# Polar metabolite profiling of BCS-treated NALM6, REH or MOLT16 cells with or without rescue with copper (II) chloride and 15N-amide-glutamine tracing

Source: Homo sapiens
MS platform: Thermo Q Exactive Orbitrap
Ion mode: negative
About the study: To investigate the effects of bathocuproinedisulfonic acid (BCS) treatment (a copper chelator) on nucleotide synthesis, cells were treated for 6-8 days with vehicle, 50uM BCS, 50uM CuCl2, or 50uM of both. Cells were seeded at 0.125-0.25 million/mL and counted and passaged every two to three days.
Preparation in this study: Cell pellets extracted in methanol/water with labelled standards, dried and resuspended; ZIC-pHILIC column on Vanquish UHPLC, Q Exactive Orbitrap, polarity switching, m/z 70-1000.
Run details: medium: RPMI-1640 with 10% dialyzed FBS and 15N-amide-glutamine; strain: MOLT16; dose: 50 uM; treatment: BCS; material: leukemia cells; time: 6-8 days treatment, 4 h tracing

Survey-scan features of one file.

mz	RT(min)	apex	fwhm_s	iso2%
131.038	0.11	1.9e5	6	-
179.059	0.38	3.3e5	6	-
135.069	0.38	2.9e5	6	-
152.048	0.38	2.3e5	39	-
108.022	0.38	1.9e5	8	-
107.026	0.38	1.9e5	44	-
193.074	0.38	1.9e5	8	-
205.074	0.38	1.7e5	6	-
105.047	0.58	2.7e5	44	-
130.043	0.63	5.0e5	75	-
80.965	0.68	1.6e6	29	-
131.038	0.71	4.3e5	30	-
179.059	0.71	3.8e5	9	-
135.069	0.71	3.5e5	18	-
119.027	0.71	3.0e5	30	-
187.064	0.71	2.8e5	24	-
150.032	0.71	1.8e5	24	-
174.069	0.76	2.0e5	24	-
198.080	0.76	2.0e5	30	-
200.096	0.76	1.9e5	16	-
228.090	0.76	1.7e5	3	-
109.042	1.06	2.2e6	49	-
132.058	1.06	1.6e6	27	-
148.053	1.06	1.2e6	18	-
121.054	1.06	1.0e6	17	-
163.064	1.06	8.9e5	18	-
145.054	1.06	8.8e5	18	-
136.053	1.06	8.7e5	27	-
134.038	1.06	8.7e5	18	-
107.038	1.06	7.4e5	17	-
171.069	1.06	7.1e5	27	-
175.064	1.06	6.4e5	17	-
133.054	1.06	6.1e5	27	-
150.069	1.06	6.1e5	18	-
179.059	1.06	5.4e5	11	-
159.069	1.06	5.3e5	18	-
147.069	1.06	5.3e5	18	-
162.069	1.06	5.1e5	27	-
157.053	1.06	5.1e5	27	-
131.038	1.06	5.0e5	27	-
